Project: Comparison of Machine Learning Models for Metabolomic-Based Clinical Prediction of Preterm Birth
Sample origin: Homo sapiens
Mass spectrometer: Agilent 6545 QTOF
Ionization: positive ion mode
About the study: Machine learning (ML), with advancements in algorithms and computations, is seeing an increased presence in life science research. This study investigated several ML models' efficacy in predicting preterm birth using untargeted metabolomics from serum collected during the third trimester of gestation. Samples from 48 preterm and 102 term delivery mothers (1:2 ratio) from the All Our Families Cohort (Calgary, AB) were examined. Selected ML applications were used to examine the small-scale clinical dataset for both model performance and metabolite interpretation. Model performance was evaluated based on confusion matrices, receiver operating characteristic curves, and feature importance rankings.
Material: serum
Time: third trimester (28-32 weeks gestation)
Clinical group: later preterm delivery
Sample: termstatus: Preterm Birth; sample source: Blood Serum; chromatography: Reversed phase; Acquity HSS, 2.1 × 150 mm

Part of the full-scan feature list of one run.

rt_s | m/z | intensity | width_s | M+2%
271 | 179.067 | 1.9e3 | 5 | -
271 | 530.824 | 7.7e2 | 12 | -
271 | 562.312 | 7.2e2 | 11 | -
271 | 892.511 | 6.7e2 | 16 | -
271 | 504.279 | 6.5e2 | 15 | -
271 | 289.154 | 5.1e2 | 3 | -
271 | 175.074 | 2.0e3 | 3 | -
271 | 511.287 | 9.9e2 | 19 | -
271 | 848.487 | 9.8e2 | 22 | -
271 | 194.115 | 6.6e2 | 4 | -
271 | 671.381 | 6.0e2 | 24 | -
271 | 161.057 | 5.4e2 | 3 | -
272 | 197.115 | 2.3e3 | 4 | -
272 | 283.163 | 6.2e2 | 7 | -
272 | 542.315 | 5.0e2 | 12 | -
272 | 986.571 | 8.7e2 | 18 | -
272 | 186.112 | 6.0e2 | 3 | -
272 | 819.479 | 2.1e3 | 8 | -
272 | 552.806 | 1.7e3 | 12 | -
272 | 568.789 | 7.3e2 | 5 | -
272 | 849.487 | 5.1e2 | 33 | -
273 | 561.811 | 1.2e3 | 11 | -
273 | 639.357 | 6.5e2 | 10 | -
273 | 541.815 | 6.3e2 | 10 | -
273 | 616.343 | 5.7e2 | 24 | -
273 | 875.503 | 9.8e2 | 18 | -
273 | 191.029 | 7.9e2 | 3 | -
273 | 560.808 | 5.4e2 | 18 | -
273 | 289.158 | 4.9e2 | 4 | -
273 | 617.345 | 1.3e3 | 10 | -
273 | 166.085 | 9.9e2 | 4 | -
273 | 129.090 | 9.8e2 | 5 | -
273 | 731.407 | 6.0e2 | 15 | -
273 | 311.080 | 5.0e2 | 2 | -
273 | 230.108 | 4.9e2 | 4 | -
274 | 170.118 | 9.5e2 | 3 | -
274 | 596.290 | 7.1e2 | 3 | -
274 | 695.391 | 5.2e2 | 16 | -
274 | 142.122 | 5.1e2 | 3 | -
274 | 269.099 | 2.3e3 | 3 | -
274 | 608.340 | 2.1e3 | 14 | -
274 | 253.140 | 1.3e3 | 5 | -
274 | 985.570 | 1.3e3 | 16 | -
274 | 248.125 | 1.2e3 | 3 | -
274 | 111.080 | 8.4e2 | 8 | -
274 | 313.663 | 6.7e2 | 5 | -
274 | 153.090 | 6.5e2 | 13 | -
274 | 559.813 | 6.4e2 | 18 | -
274 | 163.549 | 6.4e2 | 3 | -
274 | 224.127 | 1.0e3 | 4 | -
274 | 294.690 | 7.8e2 | 5 | -
274 | 295.193 | 4.9e2 | 4 | -
275 | 386.203 | 1.7e3 | 4 | -
275 | 664.375 | 1.2e3 | 14 | -
275 | 566.329 | 2.4e3 | 11 | -
275 | 218.174 | 1.7e3 | 3 | -
275 | 588.373 | 1.7e3 | 4 | -
275 | 608.841 | 1.4e3 | 9 | -
275 | 213.073 | 9.2e2 | 3 | -
275 | 617.846 | 7.9e2 | 14 | -
275 | 476.267 | 6.1e2 | 14 | -
275 | 358.209 | 9.5e2 | 4 | -
275 | 180.102 | 5.5e2 | 4 | -
276 | 123.080 | 1.5e3 | 7 | -
276 | 323.122 | 5.6e2 | 4 | -
276 | 257.135 | 1.8e3 | 3 | -
276 | 237.160 | 1.1e3 | 3 | -
276 | 586.357 | 7.2e2 | 12 | -
276 | 324.143 | 6.9e2 | 5 | -
276 | 206.079 | 5.4e2 | 5 | -
276 | 255.120 | 2.6e3 | 4 | -
276 | 199.131 | 1.2e3 | 4 | -
276 | 119.085 | 6.6e2 | 6 | -
276 | 196.098 | 6.1e2 | 9 | -
277 | 402.235 | 1.5e3 | 4 | -
277 | 347.166 | 1.4e3 | 7 | -
277 | 227.088 | 8.6e2 | 12 | -
277 | 239.070 | 3.4e3 | 4 | -
277 | 124.036 | 7.0e2 | 6 | -
277 | 481.275 | 5.6e2 | 6 | -
278 | 174.092 | 2.7e3 | 3 | -
278 | 83.530 | 5.4e2 | 4 | -
278 | 586.858 | 5.1e2 | 13 | -
278 | 104.044 | 2.5e3 | 4 | -
278 | 58.065 | 2.3e3 | 3 | -
278 | 138.062 | 1.5e3 | 4 | -
278 | 245.086 | 1.1e3 | 5 | -
278 | 337.211 | 1.0e3 | 4 | -
278 | 118.051 | 9.4e2 | 4 | -
278 | 211.143 | 6.1e2 | 3 | -
278 | 389.203 | 5.4e2 | 3 | -
278 | 114.091 | 5.1e2 | 5 | -
278 | 106.991 | 5.0e2 | 3 | -
278 | 929.544 | 2.6e3 | 12 | -
278 | 265.104 | 1.5e3 | 5 | -
279 | 221.078 | 1.1e3 | 5 | -
279 | 135.080 | 9.3e2 | 6 | -
279 | 143.060 | 7.8e2 | 4 | -
279 | 311.079 | 7.7e2 | 6 | -
279 | 123.091 | 5.2e2 | 11 | -
279 | 451.250 | 1.0e3 | 4 | -
279 | 252.158 | 7.0e2 | 3 | -
279 | 192.101 | 1.2e3 | 3 | -
279 | 469.276 | 8.0e2 | 7 | -
279 | 234.122 | 6.9e2 | 5 | -
279 | 641.891 | 6.5e2 | 10 | -
279 | 203.044 | 5.9e2 | 3 | -
280 | 139.075 | 1.2e3 | 5 | -
280 | 97.065 | 8.9e2 | 8 | -
280 | 263.125 | 6.0e2 | 4 | -
280 | 694.892 | 4.9e2 | 16 | -
280 | 673.381 | 9.3e2 | 13 | -
280 | 378.216 | 7.9e2 | 7 | -
280 | 307.099 | 6.5e2 | 3 | -
280 | 199.027 | 5.9e2 | 3 | -
281 | 625.373 | 1.4e3 | 14 | -
281 | 205.044 | 1.3e3 | 3 | -
281 | 930.547 | 1.2e3 | 12 | -
281 | 120.531 | 6.7e2 | 3 | -
281 | 144.549 | 1.3e3 | 7 | -
281 | 420.294 | 6.7e2 | 4 | -
281 | 137.096 | 6.7e2 | 6 | -
281 | 233.114 | 2.5e3 | 3 | -
281 | 719.408 | 1.9e3 | 14 | -
282 | 663.874 | 1.4e3 | 13 | -
282 | 697.423 | 5.2e2 | 15 | -
282 | 622.355 | 6.6e2 | 20 | -
282 | 163.549 | 3.5e3 | 3 | -
282 | 719.910 | 1.3e3 | 10 | -
282 | 291.080 | 1.3e3 | 4 | -
282 | 471.736 | 8.3e2 | 4 | -
282 | 285.064 | 6.8e2 | 3 | -
282 | 671.877 | 6.3e2 | 7 | -
282 | 680.389 | 5.2e2 | 13 | -
282 | 750.927 | 5.0e2 | 13 | -
282 | 727.909 | 4.9e2 | 12 | -
283 | 283.151 | 2.0e3 | 6 | -
283 | 257.135 | 1.7e3 | 3 | -
283 | 250.143 | 1.6e3 | 3 | -
283 | 143.036 | 1.4e3 | 3 | -
283 | 143.117 | 1.2e3 | 3 | -
283 | 784.449 | 1.1e3 | 11 | -
283 | 350.224 | 9.6e2 | 9 | -
283 | 211.057 | 9.3e2 | 4 | -
283 | 213.073 | 8.7e2 | 4 | -
283 | 289.101 | 7.3e2 | 3 | -
283 | 261.156 | 6.3e2 | 4 | -
283 | 266.092 | 5.2e2 | 1 | -
283 | 805.959 | 5.2e2 | 14 | -
283 | 386.203 | 2.0e3 | 3 | -
283 | 399.156 | 1.6e3 | 4 | -
283 | 169.086 | 1.4e3 | 4 | -
283 | 774.942 | 1.3e3 | 11 | -
283 | 672.879 | 1.1e3 | 14 | -
283 | 531.801 | 8.1e2 | 9 | -
283 | 959.554 | 7.3e2 | 22 | -
283 | 699.440 | 7.2e2 | 9 | -
283 | 670.881 | 7.0e2 | 11 | -
283 | 559.264 | 6.4e2 | 2 | -
283 | 615.346 | 5.6e2 | 21 | -
283 | 103.054 | 1.8e3 | 3 | -
283 | 728.413 | 1.7e3 | 8 | -
283 | 223.110 | 9.7e2 | 3 | -
283 | 414.235 | 8.3e2 | 22 | -
283 | 750.426 | 7.0e2 | 11 | -
283 | 727.411 | 6.8e2 | 21 | -
283 | 679.886 | 6.0e2 | 10 | -
283 | 587.836 | 5.6e2 | 12 | -
284 | 569.313 | 3.0e3 | 3 | -
284 | 211.130 | 1.4e3 | 4 | -
284 | 283.114 | 9.0e2 | 7 | -
284 | 398.162 | 7.2e2 | 8 | -
284 | 357.117 | 6.0e2 | 4 | -
284 | 189.058 | 5.9e2 | 5 | -
284 | 452.736 | 5.5e2 | 5 | -
284 | 830.476 | 1.5e3 | 13 | -
284 | 806.460 | 6.0e2 | 15 | -
284 | 783.947 | 1.4e3 | 10 | -
284 | 839.481 | 1.2e3 | 12 | -
284 | 587.335 | 8.6e2 | 11 | -
284 | 782.945 | 6.8e2 | 13 | -
285 | 156.138 | 1.8e3 | 3 | -
285 | 265.120 | 8.1e2 | 2 | -
285 | 775.946 | 7.3e2 | 11 | -
285 | 216.099 | 5.4e2 | 4 | -
285 | 790.953 | 5.4e2 | 17 | -
285 | 677.397 | 2.0e3 | 12 | -
285 | 219.099 | 1.2e3 | 4 | -
285 | 196.131 | 8.9e2 | 3 | -
285 | 838.979 | 5.3e2 | 15 | -
285 | 257.089 | 6.4e2 | 3 | -
286 | 592.345 | 8.8e2 | 6 | -
286 | 642.869 | 7.5e2 | 13 | -
286 | 427.740 | 6.0e2 | 11 | -
286 | 323.093 | 5.8e2 | 3 | -
286 | 343.135 | 8.2e2 | 3 | -
286 | 726.414 | 7.1e2 | 16 | -
286 | 735.922 | 5.2e2 | 14 | -
286 | 307.114 | 5.0e2 | 4 | -
286 | 861.493 | 6.6e2 | 13 | -
